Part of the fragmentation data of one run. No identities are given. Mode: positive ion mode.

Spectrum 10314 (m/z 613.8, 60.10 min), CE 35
|| m/e || relative abundance ||
|| 613.9 || 350 ||
|| 595.8 || 999 ||
|| 593.2 || 748 ||
|| 568.0 || 355 ||
|| 547.7 || 234 ||
|| 541.6 || 493 ||
|| 530.2 || 166 ||
|| 525.5 || 457 ||
|| 517.1 || 404 ||
|| 507.2 || 431 ||
|| 498.6 || 382 ||
|| 481.5 || 233 ||
|| 367.2 || 598 ||
|| 232.0 || 167 ||

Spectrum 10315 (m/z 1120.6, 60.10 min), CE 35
|| m/e || relative abundance ||
|| 1081.8 || 999 ||
|| 820.4 || 457 ||

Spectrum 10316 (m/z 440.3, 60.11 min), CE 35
|| m/e || relative abundance ||
|| 422.1 || 999 ||
|| 419.1 || 821 ||
|| 405.2 || 358 ||
|| 404.4 || 200 ||
|| 394.4 || 948 ||
|| 367.2 || 310 ||
|| 349.1 || 546 ||
|| 340.9 || 184 ||
|| 303.3 || 726 ||
|| 169.3 || 170 ||
|| 135.1 || 263 ||

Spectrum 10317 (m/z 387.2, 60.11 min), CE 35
|| m/e || relative abundance ||
|| 369.3 || 999 ||
|| 368.6 || 234 ||
|| 365.9 || 245 ||
|| 353.2 || 165 ||
|| 351.5 || 87 ||
|| 346.0 || 111 ||
|| 341.3 || 141 ||
|| 325.1 || 119 ||
|| 311.1 || 71 ||
|| 275.4 || 138 ||
|| 256.9 || 78 ||
|| 255.3 || 70 ||
|| 237.1 || 109 ||
|| 171.3 || 123 ||

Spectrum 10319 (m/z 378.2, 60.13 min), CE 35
|| m/e || relative abundance ||
|| 361.2 || 711 ||
|| 360.3 || 999 ||
|| 359.3 || 154 ||
|| 347.1 || 125 ||
|| 343.3 || 303 ||
|| 342.6 || 273 ||
|| 336.9 || 143 ||
|| 321.3 || 139 ||
|| 312.7 || 149 ||
|| 289.0 || 196 ||
|| 216.8 || 217 ||
|| 216.1 || 171 ||
|| 144.9 || 161 ||
|| 133.3 || 123 ||

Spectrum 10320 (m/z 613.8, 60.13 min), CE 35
|| m/e || relative abundance ||
|| 595.4 || 999 ||
|| 521.4 || 149 ||
|| 483.1 || 527 ||
|| 470.6 || 700 ||
|| 398.9 || 957 ||
|| 365.1 || 245 ||
|| 349.2 || 505 ||
|| 335.6 || 537 ||

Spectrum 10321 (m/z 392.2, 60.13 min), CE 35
|| m/e || relative abundance ||
|| 375.0 || 81 ||
|| 374.1 || 128 ||
|| 364.1 || 165 ||
|| 318.3 || 135 ||
|| 280.0 || 824 ||
|| 266.7 || 134 ||
|| 249.1 || 189 ||
|| 217.0 || 68 ||
|| 208.8 || 62 ||
|| 181.0 || 106 ||
|| 167.9 || 62 ||
|| 150.0 || 489 ||
|| 148.9 || 999 ||

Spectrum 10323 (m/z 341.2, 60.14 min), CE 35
|| m/e || relative abundance ||
|| 323.4 || 999 ||
|| 305.4 || 112 ||
|| 299.9 || 25 ||
|| 299.1 || 41 ||
|| 277.1 || 23 ||
|| 270.5 || 26 ||
|| 269.2 || 25 ||
|| 266.1 || 41 ||
|| 247.1 || 24 ||
|| 197.2 || 29 ||
|| 181.1 || 47 ||
|| 165.2 || 22 ||
|| 157.0 || 21 ||
|| 143.1 || 30 ||

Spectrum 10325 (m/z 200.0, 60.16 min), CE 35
|| m/e || relative abundance ||
|| 191.2 || 40 ||
|| 182.0 || 23 ||
|| 158.9 || 999 ||

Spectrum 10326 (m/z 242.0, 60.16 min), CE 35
|| m/e || relative abundance ||
|| 233.2 || 60 ||
|| 224.9 || 34 ||
|| 224.2 || 358 ||
|| 223.2 || 148 ||
|| 221.1 || 29 ||
|| 218.6 || 43 ||
|| 214.1 || 92 ||
|| 200.9 || 999 ||
|| 183.9 || 25 ||
|| 183.1 || 108 ||
|| 178.8 || 28 ||
|| 128.0 || 35 ||
|| 110.0 || 39 ||
|| 57.2 || 97 ||

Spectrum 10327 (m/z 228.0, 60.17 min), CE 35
|| m/e || relative abundance ||
|| 209.9 || 84 ||
|| 209.2 || 65 ||
|| 186.9 || 999 ||

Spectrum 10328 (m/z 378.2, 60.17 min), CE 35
|| m/e || relative abundance ||
|| 361.1 || 752 ||
|| 360.3 || 134 ||
|| 347.8 || 93 ||
|| 343.0 || 999 ||
|| 334.7 || 65 ||
|| 329.2 || 60 ||
|| 291.4 || 87 ||
|| 289.4 || 122 ||
|| 237.4 || 113 ||
|| 235.8 || 157 ||
|| 201.2 || 43 ||
|| 144.7 || 70 ||
|| 115.2 || 122 ||
|| 99.8 || 161 ||

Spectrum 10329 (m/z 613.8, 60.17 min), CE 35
|| m/e || relative abundance ||
|| 596.5 || 999 ||
|| 569.5 || 373 ||
|| 558.0 || 622 ||
|| 555.5 || 262 ||
|| 542.6 || 354 ||
|| 524.2 || 244 ||
|| 509.4 || 405 ||
|| 450.2 || 211 ||
|| 378.2 || 396 ||
|| 295.0 || 726 ||

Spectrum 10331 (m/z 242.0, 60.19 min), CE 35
|| m/e || relative abundance ||
|| 224.8 || 64 ||
|| 224.0 || 369 ||
|| 223.0 || 53 ||
|| 219.0 || 44 ||
|| 214.0 || 326 ||
|| 200.9 || 999 ||
|| 196.1 || 179 ||
|| 187.3 || 114 ||
|| 184.9 || 29 ||
|| 182.9 || 164 ||
|| 181.1 || 131 ||
|| 117.0 || 28 ||
|| 113.3 || 38 ||

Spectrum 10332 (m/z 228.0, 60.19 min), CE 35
|| m/e || relative abundance ||
|| 210.2 || 69 ||
|| 209.0 || 55 ||
|| 207.6 || 139 ||
|| 192.2 || 37 ||
|| 186.9 || 999 ||
|| 169.9 || 35 ||
|| 168.1 || 31 ||
|| 167.3 || 29 ||
|| 155.1 || 41 ||
|| 142.9 || 23 ||
|| 137.0 || 30 ||
|| 116.2 || 25 ||
|| 107.1 || 33 ||
|| 95.0 || 33 ||

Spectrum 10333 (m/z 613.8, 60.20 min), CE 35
|| m/e || relative abundance ||
|| 571.9 || 999 ||
|| 568.2 || 353 ||
|| 556.8 || 655 ||
|| 506.7 || 124 ||
|| 451.4 || 214 ||
|| 430.3 || 227 ||
|| 423.2 || 353 ||
|| 367.1 || 206 ||

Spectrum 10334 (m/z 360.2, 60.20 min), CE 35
|| m/e || relative abundance ||
|| 343.3 || 160 ||
|| 342.3 || 999 ||
|| 329.2 || 262 ||
|| 324.5 || 467 ||
|| 318.7 || 135 ||
|| 316.7 || 364 ||
|| 293.1 || 192 ||
|| 289.4 || 698 ||
|| 272.7 || 114 ||
|| 264.9 || 136 ||
|| 207.1 || 315 ||
|| 189.0 || 241 ||
|| 177.3 || 180 ||
|| 168.8 || 151 ||

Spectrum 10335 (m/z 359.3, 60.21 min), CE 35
|| m/e || relative abundance ||
|| 342.1 || 225 ||
|| 341.2 || 999 ||
|| 337.2 || 34 ||
|| 324.1 || 29 ||
|| 323.2 || 231 ||
|| 317.9 || 65 ||
|| 315.4 || 82 ||
|| 313.0 || 68 ||
|| 310.5 || 39 ||
|| 286.3 || 22 ||
|| 265.2 || 23 ||
|| 251.3 || 189 ||
|| 186.9 || 43 ||
|| 185.1 || 40 ||

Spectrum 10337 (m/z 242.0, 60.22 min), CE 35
|| m/e || relative abundance ||
|| 231.7 || 22 ||
|| 225.3 || 41 ||
|| 224.0 || 121 ||
|| 223.2 || 102 ||
|| 221.2 || 37 ||
|| 218.8 || 31 ||
|| 214.0 || 74 ||
|| 213.3 || 30 ||
|| 209.7 || 30 ||
|| 200.9 || 999 ||
|| 197.9 || 28 ||
|| 167.1 || 21 ||
|| 123.0 || 24 ||
|| 121.1 || 45 ||

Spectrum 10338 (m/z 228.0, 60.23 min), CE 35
|| m/e || relative abundance ||
|| 211.0 || 20 ||
|| 210.1 || 41 ||
|| 207.4 || 113 ||
|| 187.0 || 999 ||
|| 186.3 || 67 ||

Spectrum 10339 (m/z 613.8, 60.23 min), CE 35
|| m/e || relative abundance ||
|| 595.4 || 864 ||
|| 591.1 || 999 ||
|| 586.0 || 510 ||
|| 578.2 || 490 ||
|| 577.4 || 415 ||
|| 550.6 || 176 ||
|| 521.9 || 230 ||
|| 515.3 || 513 ||
|| 381.2 || 667 ||
|| 288.1 || 144 ||

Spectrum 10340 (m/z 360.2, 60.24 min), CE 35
|| m/e || relative abundance ||
|| 343.2 || 139 ||
|| 342.2 || 999 ||
|| 325.2 || 544 ||
|| 324.4 || 212 ||
|| 319.1 || 121 ||
|| 311.3 || 187 ||
|| 283.3 || 205 ||
|| 271.0 || 293 ||
|| 231.1 || 179 ||
|| 215.2 || 143 ||
|| 213.2 || 116 ||
|| 211.2 || 136 ||
|| 203.1 || 162 ||
|| 169.0 || 305 ||

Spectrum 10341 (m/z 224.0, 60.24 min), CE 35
|| m/e || relative abundance ||
|| 207.2 || 197 ||
|| 206.5 || 156 ||
|| 201.0 || 54 ||
|| 182.9 || 999 ||
|| 180.0 || 20 ||
|| 167.8 || 21 ||

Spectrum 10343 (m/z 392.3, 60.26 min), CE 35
|| m/e || relative abundance ||
|| 375.3 || 150 ||
|| 374.5 || 514 ||
|| 357.2 || 396 ||
|| 351.0 || 164 ||
|| 347.0 || 136 ||
|| 341.4 || 132 ||
|| 280.1 || 329 ||
|| 279.1 || 451 ||
|| 261.9 || 193 ||
|| 261.1 || 337 ||
|| 185.3 || 116 ||
|| 167.0 || 655 ||
|| 149.9 || 429 ||
|| 148.9 || 999 ||

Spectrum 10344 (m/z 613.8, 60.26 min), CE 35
|| m/e || relative abundance ||
|| 596.7 || 599 ||
|| 595.8 || 458 ||
|| 594.9 || 981 ||
|| 577.8 || 341 ||
|| 567.3 || 503 ||
|| 557.7 || 395 ||
|| 517.1 || 195 ||
|| 472.4 || 999 ||
|| 471.5 || 326 ||
|| 445.0 || 246 ||
|| 421.8 || 256 ||
|| 371.4 || 246 ||
|| 327.0 || 303 ||
|| 264.3 || 429 ||

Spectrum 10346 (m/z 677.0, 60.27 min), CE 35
|| m/e || relative abundance ||
|| 658.8 || 822 ||
|| 658.2 || 236 ||
|| 641.3 || 328 ||
|| 626.9 || 490 ||
|| 552.1 || 999 ||
|| 300.8 || 271 ||

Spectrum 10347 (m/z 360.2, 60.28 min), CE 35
|| m/e || relative abundance ||
|| 343.2 || 928 ||
|| 342.3 || 715 ||
|| 329.1 || 218 ||
|| 325.0 || 999 ||
|| 319.1 || 352 ||
|| 311.0 || 427 ||
|| 310.3 || 525 ||
|| 309.2 || 548 ||
|| 289.2 || 954 ||
|| 275.4 || 180 ||
|| 271.1 || 637 ||
|| 252.2 || 194 ||
|| 225.1 || 325 ||
|| 197.2 || 313 ||

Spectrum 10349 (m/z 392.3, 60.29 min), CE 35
|| m/e || relative abundance ||
|| 375.0 || 97 ||
|| 374.2 || 221 ||
|| 356.5 || 201 ||
|| 320.4 || 191 ||
|| 293.1 || 110 ||
|| 280.2 || 110 ||
|| 279.0 || 246 ||
|| 261.7 || 213 ||
|| 189.3 || 105 ||
|| 169.2 || 133 ||
|| 167.0 || 477 ||
|| 151.2 || 111 ||
|| 150.1 || 397 ||
|| 149.0 || 999 ||

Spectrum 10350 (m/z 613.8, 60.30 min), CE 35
|| m/e || relative abundance ||
|| 596.4 || 169 ||
|| 595.1 || 164 ||
|| 593.8 || 999 ||

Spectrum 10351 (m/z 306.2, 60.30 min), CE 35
|| m/e || relative abundance ||
|| 289.1 || 536 ||
|| 288.4 || 606 ||
|| 276.2 || 368 ||
|| 275.1 || 208 ||
|| 271.4 || 143 ||
|| 270.7 || 999 ||
|| 268.5 || 799 ||
|| 264.9 || 425 ||
|| 253.1 || 226 ||
|| 249.9 || 151 ||
|| 235.2 || 167 ||
|| 160.1 || 110 ||
|| 112.9 || 442 ||
|| 83.2 || 403 ||

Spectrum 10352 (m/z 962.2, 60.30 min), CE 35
|| m/e || relative abundance ||
|| 925.4 || 999 ||
|| 908.4 || 525 ||
|| 423.0 || 762 ||
|| 380.6 || 150 ||
|| 306.6 || 115 ||

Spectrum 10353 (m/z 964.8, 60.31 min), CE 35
|| m/e || relative abundance ||
|| 949.8 || 366 ||
|| 919.3 || 918 ||
|| 834.6 || 999 ||

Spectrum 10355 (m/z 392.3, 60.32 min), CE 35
|| m/e || relative abundance ||
|| 375.5 || 226 ||
|| 374.9 || 687 ||
|| 374.2 || 648 ||
|| 356.7 || 408 ||
|| 348.1 || 180 ||
|| 343.1 || 290 ||
|| 280.0 || 879 ||
|| 279.1 || 368 ||
|| 270.6 || 242 ||
|| 261.6 || 344 ||
|| 260.8 || 354 ||
|| 166.9 || 700 ||
|| 150.1 || 303 ||
|| 149.2 || 999 ||

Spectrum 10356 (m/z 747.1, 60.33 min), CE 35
|| m/e || relative abundance ||
|| 739.6 || 304 ||
|| 736.0 || 146 ||
|| 729.6 || 276 ||
|| 728.1 || 999 ||
|| 713.5 || 271 ||
|| 709.5 || 351 ||
|| 701.4 || 546 ||
|| 694.2 || 303 ||
|| 689.3 || 219 ||
|| 648.5 || 320 ||
|| 610.2 || 556 ||
|| 591.5 || 254 ||
|| 513.2 || 133 ||
|| 235.0 || 181 ||

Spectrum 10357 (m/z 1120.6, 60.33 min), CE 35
|| m/e || relative abundance ||
|| 985.8 || 839 ||
|| 877.9 || 999 ||
|| 574.0 || 658 ||
|| 395.5 || 504 ||

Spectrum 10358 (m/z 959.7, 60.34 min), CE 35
|| m/e || relative abundance ||
|| 917.1 || 999 ||
|| 909.7 || 470 ||
|| 278.2 || 775 ||

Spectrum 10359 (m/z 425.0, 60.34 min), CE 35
|| m/e || relative abundance ||
|| 415.9 || 327 ||
|| 407.2 || 999 ||
|| 406.5 || 744 ||
|| 393.0 || 668 ||
|| 383.8 || 843 ||
|| 368.8 || 382 ||
|| 367.1 || 524 ||
|| 364.5 || 439 ||
|| 354.8 || 442 ||
|| 351.2 || 870 ||
|| 325.6 || 496 ||
|| 324.2 || 974 ||
|| 323.1 || 393 ||
|| 290.1 || 380 ||

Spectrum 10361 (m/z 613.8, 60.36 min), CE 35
|| m/e || relative abundance ||
|| 596.1 || 805 ||
|| 595.2 || 999 ||
|| 594.4 || 761 ||
|| 593.4 || 369 ||
|| 590.4 || 232 ||
|| 584.6 || 245 ||
|| 575.8 || 205 ||
|| 571.9 || 569 ||
|| 567.0 || 217 ||
|| 562.6 || 661 ||
|| 543.7 || 212 ||
|| 515.4 || 266 ||
|| 411.9 || 288 ||
|| 403.4 || 259 ||

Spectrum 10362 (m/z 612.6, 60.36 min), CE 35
|| m/e || relative abundance ||
|| 600.8 || 426 ||
|| 599.8 || 742 ||
|| 583.9 || 606 ||
|| 575.9 || 648 ||
|| 568.4 || 696 ||
|| 461.4 || 961 ||
|| 369.8 || 542 ||
|| 220.9 || 999 ||

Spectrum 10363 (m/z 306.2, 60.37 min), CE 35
|| m/e || relative abundance ||
|| 289.0 || 214 ||
|| 287.8 || 313 ||
|| 275.3 || 120 ||
|| 271.0 || 383 ||
|| 270.4 || 999 ||
|| 264.9 || 330 ||
|| 263.9 || 206 ||
|| 260.5 || 131 ||
|| 250.1 || 118 ||
|| 171.0 || 127 ||
|| 156.6 || 236 ||
|| 125.2 || 174 ||
|| 112.8 || 118 ||
|| 99.0 || 135 ||

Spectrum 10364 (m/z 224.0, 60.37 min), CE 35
|| m/e || relative abundance ||
|| 207.2 || 305 ||
|| 200.9 || 78 ||
|| 182.9 || 999 ||
|| 178.1 || 25 ||
|| 164.7 || 24 ||

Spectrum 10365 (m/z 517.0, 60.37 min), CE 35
|| m/e || relative abundance ||
|| 516.8 || 198 ||
|| 499.2 || 259 ||
|| 483.1 || 999 ||
|| 470.9 || 320 ||
|| 466.8 || 582 ||
|| 463.5 || 197 ||
|| 458.1 || 487 ||
|| 445.5 || 257 ||
|| 404.7 || 733 ||
|| 402.6 || 482 ||
|| 401.0 || 158 ||
|| 397.1 || 350 ||
|| 210.6 || 726 ||

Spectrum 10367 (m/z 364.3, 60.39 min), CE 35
|| m/e || relative abundance ||
|| 346.1 || 999 ||
|| 328.1 || 184 ||
|| 327.3 || 322 ||
|| 323.1 || 561 ||
|| 302.4 || 817 ||
|| 270.8 || 280 ||
|| 223.9 || 182 ||
|| 208.1 || 565 ||
|| 188.7 || 236 ||
|| 169.0 || 142 ||
|| 159.1 || 143 ||

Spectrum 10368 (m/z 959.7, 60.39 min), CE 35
|| m/e || relative abundance ||
|| 712.1 || 999 ||

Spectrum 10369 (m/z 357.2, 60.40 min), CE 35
|| m/e || relative abundance ||
|| 340.8 || 25 ||
|| 339.3 || 999 ||
|| 338.3 || 28 ||
|| 321.5 || 102 ||
|| 308.2 || 36 ||
|| 283.0 || 23 ||
|| 215.2 || 26 ||
|| 197.1 || 36 ||
|| 175.3 || 27 ||

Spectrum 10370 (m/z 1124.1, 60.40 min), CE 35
|| m/e || relative abundance ||
|| 1075.8 || 999 ||
|| 974.0 || 800 ||
|| 791.9 || 261 ||
|| 780.4 || 489 ||
|| 306.2 || 846 ||

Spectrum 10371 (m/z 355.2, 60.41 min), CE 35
|| m/e || relative abundance ||
|| 346.1 || 41 ||
|| 337.4 || 999 ||
|| 336.7 || 197 ||
|| 331.8 || 153 ||
|| 327.3 || 79 ||
|| 320.3 || 53 ||
|| 319.2 || 80 ||
|| 313.9 || 673 ||
|| 311.1 || 76 ||
|| 309.1 || 102 ||
|| 295.1 || 54 ||
|| 266.9 || 49 ||
|| 261.4 || 135 ||
|| 175.5 || 57 ||

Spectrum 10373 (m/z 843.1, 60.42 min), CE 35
|| m/e || relative abundance ||
|| 835.3 || 999 ||
|| 399.1 || 379 ||

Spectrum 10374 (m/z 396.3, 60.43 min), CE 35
|| m/e || relative abundance ||
|| 378.2 || 245 ||
|| 361.3 || 999 ||
|| 336.3 || 105 ||
|| 322.0 || 107 ||
|| 316.7 || 123 ||
|| 306.1 || 262 ||
|| 251.3 || 167 ||

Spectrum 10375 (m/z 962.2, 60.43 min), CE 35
|| m/e || relative abundance ||
|| 920.1 || 310 ||
|| 907.3 || 958 ||
|| 839.4 || 999 ||
|| 664.0 || 287 ||
|| 322.5 || 565 ||

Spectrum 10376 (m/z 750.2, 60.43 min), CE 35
|| m/e || relative abundance ||
|| 750.6 || 343 ||
|| 690.1 || 999 ||
|| 651.3 || 957 ||
|| 485.5 || 636 ||

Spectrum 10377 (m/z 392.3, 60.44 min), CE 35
|| m/e || relative abundance ||
|| 377.1 || 145 ||
|| 375.2 || 427 ||
|| 374.5 || 477 ||
|| 356.7 || 238 ||
|| 339.3 || 162 ||
|| 338.4 || 173 ||
|| 320.8 || 133 ||
|| 315.2 || 379 ||
|| 279.4 || 331 ||
|| 261.2 || 391 ||
|| 168.0 || 265 ||
|| 167.0 || 661 ||
|| 149.0 || 999 ||
|| 141.0 || 267 ||

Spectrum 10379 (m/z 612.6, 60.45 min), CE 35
|| m/e || relative abundance ||
|| 594.9 || 77 ||
|| 594.0 || 310 ||
|| 550.4 || 103 ||
|| 522.1 || 999 ||
|| 444.3 || 225 ||

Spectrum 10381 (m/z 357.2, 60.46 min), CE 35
|| m/e || relative abundance ||
|| 339.2 || 999 ||
|| 322.0 || 119 ||
|| 320.9 || 57 ||
|| 215.8 || 106 ||
|| 205.1 || 115 ||
|| 164.3 || 280 ||
|| 149.4 || 42 ||
|| 137.1 || 73 ||
|| 106.9 || 29 ||

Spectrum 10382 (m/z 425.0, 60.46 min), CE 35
|| m/e || relative abundance ||
|| 407.4 || 637 ||
|| 406.7 || 999 ||
|| 383.3 || 206 ||
|| 379.2 || 94 ||
|| 365.2 || 165 ||
|| 341.6 || 165 ||
|| 337.5 || 275 ||
|| 324.5 || 421 ||
|| 307.4 || 374 ||
|| 295.5 || 171 ||
|| 293.2 || 284 ||
|| 249.2 || 386 ||
|| 247.0 || 691 ||

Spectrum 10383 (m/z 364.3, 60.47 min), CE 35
|| m/e || relative abundance ||
|| 323.0 || 247 ||
|| 321.0 || 999 ||
|| 305.3 || 372 ||
|| 273.1 || 349 ||
|| 259.2 || 882 ||
|| 241.1 || 811 ||
|| 223.2 || 691 ||
|| 201.0 || 498 ||
|| 162.1 || 748 ||
|| 109.1 || 699 ||

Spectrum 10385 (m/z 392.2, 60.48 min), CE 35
|| m/e || relative abundance ||
|| 383.1 || 430 ||
|| 374.5 || 999 ||
|| 361.0 || 130 ||
|| 339.1 || 765 ||
|| 306.4 || 225 ||
|| 280.0 || 286 ||
|| 278.4 || 165 ||
|| 261.8 || 255 ||
|| 260.7 || 285 ||
|| 230.9 || 399 ||
|| 205.2 || 354 ||
|| 167.0 || 639 ||
|| 148.9 || 829 ||
|| 123.2 || 254 ||

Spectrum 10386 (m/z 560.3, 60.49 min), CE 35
|| m/e || relative abundance ||
|| 531.2 || 636 ||
|| 526.8 || 526 ||
|| 525.8 || 245 ||
|| 498.0 || 164 ||
|| 475.8 || 999 ||
|| 361.0 || 450 ||
|| 267.2 || 240 ||

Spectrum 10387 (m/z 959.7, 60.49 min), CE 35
|| m/e || relative abundance ||
|| 652.0 || 269 ||
|| 322.7 || 999 ||

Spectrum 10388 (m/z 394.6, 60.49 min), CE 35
|| m/e || relative abundance ||
|| 377.1 || 999 ||
|| 376.2 || 459 ||
|| 358.6 || 687 ||
|| 349.0 || 225 ||
|| 341.1 || 463 ||
|| 323.4 || 475 ||
|| 288.7 || 197 ||
|| 277.9 || 260 ||
|| 270.1 || 237 ||
|| 238.2 || 615 ||
|| 221.0 || 400 ||
|| 161.1 || 371 ||
|| 139.0 || 348 ||

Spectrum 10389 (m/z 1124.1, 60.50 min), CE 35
|| m/e || relative abundance ||
|| 1078.5 || 999 ||
|| 992.2 || 253 ||
|| 778.6 || 193 ||
|| 368.4 || 284 ||

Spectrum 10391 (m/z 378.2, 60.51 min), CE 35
|| m/e || relative abundance ||
|| 361.0 || 999 ||
|| 360.2 || 864 ||
|| 343.1 || 166 ||
|| 342.5 || 317 ||
|| 288.9 || 252 ||
|| 231.0 || 131 ||
|| 217.1 || 164 ||
|| 201.1 || 206 ||
|| 191.2 || 83 ||
|| 181.1 || 99 ||
|| 162.9 || 79 ||
|| 144.6 || 131 ||
|| 142.3 || 67 ||
|| 133.0 || 144 ||

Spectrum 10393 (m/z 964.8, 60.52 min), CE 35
|| m/e || relative abundance ||
|| 928.8 || 999 ||
|| 830.9 || 73 ||

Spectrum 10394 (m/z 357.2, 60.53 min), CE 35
|| m/e || relative abundance ||
|| 342.5 || 66 ||
|| 339.9 || 38 ||
|| 339.2 || 999 ||
|| 333.9 || 62 ||
|| 316.1 || 228 ||
|| 315.0 || 105 ||
|| 313.0 || 53 ||
|| 303.0 || 73 ||
|| 239.3 || 58 ||
|| 217.4 || 83 ||
|| 213.9 || 65 ||
|| 136.1 || 42 ||
|| 111.0 || 37 ||

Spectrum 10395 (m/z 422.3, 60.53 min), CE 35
|| m/e || relative abundance ||
|| 405.3 || 999 ||
|| 404.4 || 970 ||
|| 403.7 || 497 ||
|| 391.2 || 439 ||
|| 386.6 || 651 ||
|| 381.3 || 264 ||
|| 376.4 || 319 ||
|| 373.2 || 226 ||
|| 369.2 || 241 ||
|| 337.3 || 980 ||
|| 265.0 || 682 ||
|| 261.3 || 196 ||
|| 253.3 || 412 ||
|| 252.4 || 221 ||

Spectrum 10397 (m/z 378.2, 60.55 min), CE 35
|| m/e || relative abundance ||
|| 364.7 || 608 ||
|| 361.0 || 999 ||
|| 360.3 || 481 ||
|| 343.3 || 523 ||
|| 342.5 || 328 ||
|| 334.5 || 135 ||
|| 329.4 || 618 ||
|| 320.1 || 256 ||
|| 311.0 || 125 ||
|| 292.7 || 415 ||
|| 289.0 || 384 ||
|| 251.1 || 222 ||
|| 183.2 || 231 ||
|| 153.0 || 235 ||

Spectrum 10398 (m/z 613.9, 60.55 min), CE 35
|| m/e || relative abundance ||
|| 605.3 || 999 ||
|| 603.6 || 183 ||
|| 602.0 || 685 ||
|| 596.8 || 234 ||
|| 596.0 || 727 ||
|| 594.5 || 664 ||
|| 579.0 || 422 ||
|| 556.4 || 336 ||
|| 555.3 || 171 ||
|| 496.1 || 167 ||
|| 411.1 || 301 ||
|| 399.0 || 404 ||
|| 382.1 || 188 ||
|| 234.2 || 417 ||

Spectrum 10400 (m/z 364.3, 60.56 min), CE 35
|| m/e || relative abundance ||
|| 354.8 || 229 ||
|| 347.0 || 267 ||
|| 346.2 || 999 ||
|| 328.5 || 363 ||
|| 320.3 || 54 ||
|| 318.9 || 87 ||
|| 283.0 || 125 ||
|| 270.4 || 167 ||
|| 244.9 || 62 ||
|| 220.2 || 81 ||
|| 219.1 || 158 ||
|| 177.0 || 92 ||
|| 165.0 || 263 ||
|| 138.7 || 191 ||

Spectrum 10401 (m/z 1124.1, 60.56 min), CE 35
|| m/e || relative abundance ||
|| 1124.1 || 290 ||
|| 752.1 || 999 ||
|| 702.3 || 808 ||
|| 603.4 || 667 ||

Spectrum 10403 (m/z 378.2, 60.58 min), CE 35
|| m/e || relative abundance ||
|| 361.0 || 999 ||
|| 360.0 || 272 ||
|| 343.1 || 408 ||
|| 336.5 || 219 ||
|| 319.8 || 317 ||
|| 300.9 || 161 ||
|| 291.2 || 144 ||
|| 289.0 || 118 ||
|| 275.2 || 145 ||
|| 236.2 || 122 ||
|| 179.1 || 138 ||
|| 169.1 || 129 ||
|| 167.1 || 145 ||
|| 112.9 || 128 ||

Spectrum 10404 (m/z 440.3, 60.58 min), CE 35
|| m/e || relative abundance ||
|| 423.6 || 263 ||
|| 422.3 || 999 ||
|| 404.8 || 357 ||
|| 394.4 || 407 ||
|| 387.3 || 226 ||
|| 384.9 || 166 ||
|| 379.1 || 142 ||
|| 365.3 || 141 ||
|| 287.0 || 298 ||
|| 279.0 || 318 ||
|| 239.3 || 104 ||
|| 237.9 || 103 ||
|| 203.2 || 260 ||
|| 147.0 || 952 ||

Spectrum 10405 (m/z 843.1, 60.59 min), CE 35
|| m/e || relative abundance ||
|| 719.3 || 999 ||
|| 705.0 || 506 ||

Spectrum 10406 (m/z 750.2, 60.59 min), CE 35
|| m/e || relative abundance ||
|| 741.1 || 999 ||
|| 732.3 || 568 ||
|| 461.3 || 383 ||

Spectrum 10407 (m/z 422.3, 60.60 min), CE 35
|| m/e || relative abundance ||
|| 405.2 || 307 ||
|| 369.1 || 635 ||
|| 351.4 || 824 ||
|| 297.2 || 306 ||
|| 275.3 || 205 ||
|| 270.6 || 999 ||
|| 269.2 || 368 ||
|| 126.0 || 182 ||

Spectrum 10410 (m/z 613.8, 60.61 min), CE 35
|| m/e || relative abundance ||
|| 613.8 || 168 ||
|| 586.6 || 204 ||
|| 577.1 || 278 ||
|| 569.9 || 205 ||
|| 569.1 || 497 ||
|| 542.5 || 999 ||
|| 528.9 || 440 ||
|| 485.4 || 588 ||
|| 450.4 || 297 ||
|| 371.3 || 186 ||
|| 337.1 || 703 ||
|| 225.1 || 678 ||

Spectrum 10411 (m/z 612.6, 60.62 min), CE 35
|| m/e || relative abundance ||
|| 613.0 || 281 ||
|| 594.7 || 999 ||
|| 576.7 || 149 ||
|| 567.2 || 195 ||
|| 563.0 || 150 ||
|| 523.3 || 574 ||
|| 508.4 || 227 ||
|| 463.4 || 121 ||
|| 288.9 || 103 ||
|| 284.6 || 177 ||

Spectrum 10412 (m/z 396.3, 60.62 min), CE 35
|| m/e || relative abundance ||
|| 387.7 || 263 ||
|| 386.5 || 185 ||
|| 379.3 || 324 ||
|| 378.2 || 999 ||
|| 365.8 || 220 ||
|| 342.2 || 181 ||
|| 322.5 || 190 ||
|| 313.1 || 95 ||
|| 237.2 || 77 ||
|| 235.2 || 108 ||
|| 213.3 || 134 ||
|| 189.1 || 153 ||
|| 137.3 || 72 ||
|| 123.0 || 135 ||

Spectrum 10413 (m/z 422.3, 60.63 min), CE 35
|| m/e || relative abundance ||
|| 405.4 || 875 ||
|| 404.2 || 851 ||
|| 390.9 || 441 ||
|| 386.3 || 410 ||
|| 379.1 || 671 ||
|| 351.4 || 687 ||
|| 338.3 || 163 ||
|| 337.3 || 215 ||
|| 329.2 || 797 ||
|| 311.0 || 999 ||
|| 293.3 || 330 ||
|| 261.3 || 257 ||
|| 239.3 || 754 ||
|| 128.2 || 263 ||

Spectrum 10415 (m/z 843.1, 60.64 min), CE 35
|| m/e || relative abundance ||
|| 825.3 || 712 ||
|| 824.6 || 258 ||
|| 807.3 || 999 ||
|| 702.6 || 280 ||
|| 474.0 || 450 ||
|| 230.0 || 655 ||

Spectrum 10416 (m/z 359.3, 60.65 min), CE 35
|| m/e || relative abundance ||
|| 351.6 || 270 ||
|| 343.1 || 755 ||
|| 342.2 || 999 ||
|| 328.9 || 162 ||
|| 324.8 || 593 ||
|| 311.1 || 161 ||
|| 289.2 || 334 ||
|| 271.2 || 457 ||
|| 252.3 || 126 ||
|| 238.9 || 181 ||
|| 237.3 || 274 ||
|| 199.2 || 168 ||
|| 191.1 || 144 ||
|| 165.0 || 167 ||

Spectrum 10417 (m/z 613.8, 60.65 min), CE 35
|| m/e || relative abundance ||
|| 595.1 || 438 ||
|| 513.1 || 999 ||
|| 451.2 || 220 ||
|| 395.1 || 333 ||
|| 387.9 || 413 ||
|| 354.1 || 655 ||
|| 181.3 || 757 ||

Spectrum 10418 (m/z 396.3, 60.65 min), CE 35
|| m/e || relative abundance ||
|| 379.5 || 280 ||
|| 378.1 || 999 ||
|| 336.4 || 80 ||
|| 318.4 || 162 ||
|| 304.8 || 162 ||
|| 281.9 || 352 ||
|| 280.1 || 119 ||
|| 259.2 || 280 ||
|| 258.2 || 383 ||
|| 211.3 || 103 ||
|| 165.0 || 295 ||
|| 140.9 || 177 ||
|| 119.1 || 73 ||

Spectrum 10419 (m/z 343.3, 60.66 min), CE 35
|| m/e || relative abundance ||
|| 325.3 || 999 ||
|| 308.4 || 24 ||
|| 307.3 || 26 ||
|| 297.1 || 22 ||
|| 249.1 || 22 ||
|| 137.0 || 32 ||
|| 135.1 || 30 ||

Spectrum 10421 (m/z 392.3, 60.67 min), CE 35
|| m/e || relative abundance ||
|| 374.8 || 999 ||
|| 374.2 || 629 ||
|| 360.8 || 240 ||
|| 357.0 || 286 ||
|| 343.2 || 636 ||
|| 279.7 || 549 ||
|| 260.8 || 245 ||
|| 195.1 || 287 ||
|| 166.9 || 249 ||
|| 155.1 || 253 ||
|| 150.0 || 391 ||
|| 149.0 || 835 ||
|| 133.1 || 241 ||
|| 113.2 || 305 ||

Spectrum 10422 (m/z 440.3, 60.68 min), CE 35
|| m/e || relative abundance ||
|| 435.0 || 771 ||
|| 422.9 || 999 ||
|| 415.1 || 511 ||
|| 411.9 || 433 ||
|| 379.9 || 388 ||
|| 305.1 || 272 ||
|| 303.4 || 510 ||
|| 293.7 || 228 ||
|| 238.5 || 220 ||
|| 221.1 || 293 ||
|| 193.3 || 410 ||
|| 147.2 || 251 ||
|| 137.2 || 361 ||
|| 132.8 || 984 ||

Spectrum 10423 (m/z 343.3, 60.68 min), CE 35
|| m/e || relative abundance ||
|| 325.3 || 999 ||
|| 319.8 || 140 ||
|| 308.2 || 60 ||
|| 306.7 || 22 ||
|| 302.1 || 30 ||
|| 289.7 || 114 ||
|| 269.5 || 22 ||
|| 250.8 || 132 ||
|| 249.0 || 79 ||
|| 241.2 || 84 ||
|| 203.2 || 86 ||
|| 159.3 || 24 ||
|| 153.0 || 40 ||
|| 125.0 || 44 ||

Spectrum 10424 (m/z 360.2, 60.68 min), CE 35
|| m/e || relative abundance ||
|| 342.9 || 689 ||
|| 325.2 || 186 ||
|| 311.1 || 235 ||
|| 309.1 || 174 ||
|| 307.1 || 159 ||
|| 293.1 || 236 ||
|| 289.0 || 999 ||
|| 275.3 || 141 ||
|| 271.2 || 295 ||
|| 253.2 || 279 ||
|| 212.9 || 253 ||
|| 167.5 || 205 ||
|| 157.1 || 170 ||
|| 151.1 || 185 ||

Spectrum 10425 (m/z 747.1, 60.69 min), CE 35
|| m/e || relative abundance ||
|| 705.5 || 999 ||
|| 702.7 || 591 ||

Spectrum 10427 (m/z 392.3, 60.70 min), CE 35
|| m/e || relative abundance ||
|| 364.3 || 810 ||
|| 356.9 || 165 ||
|| 351.3 || 711 ||
|| 348.4 || 680 ||
|| 325.2 || 184 ||
|| 302.8 || 536 ||
|| 294.2 || 262 ||
|| 273.2 || 600 ||
|| 253.3 || 561 ||
|| 205.1 || 999 ||
|| 184.7 || 481 ||

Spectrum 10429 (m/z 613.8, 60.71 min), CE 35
|| m/e || relative abundance ||
|| 614.0 || 299 ||
|| 609.6 || 406 ||
|| 596.0 || 81 ||
|| 595.3 || 999 ||
|| 572.3 || 216 ||
|| 568.3 || 159 ||
|| 505.1 || 94 ||
|| 499.3 || 276 ||
|| 434.3 || 144 ||
|| 425.5 || 160 ||
|| 423.4 || 180 ||
|| 397.9 || 125 ||
|| 312.0 || 328 ||
|| 281.1 || 93 ||

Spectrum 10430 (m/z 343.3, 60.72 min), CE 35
|| m/e || relative abundance ||
|| 326.3 || 69 ||
|| 325.3 || 999 ||
|| 307.0 || 82 ||
|| 302.2 || 20 ||
|| 297.5 || 34 ||
|| 265.2 || 21 ||
|| 243.2 || 43 ||
|| 197.4 || 34 ||
|| 175.0 || 28 ||

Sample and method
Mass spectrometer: LTQ-FT (Thermo Fisher Scientific)
Sample: blank or medium control
Dataset: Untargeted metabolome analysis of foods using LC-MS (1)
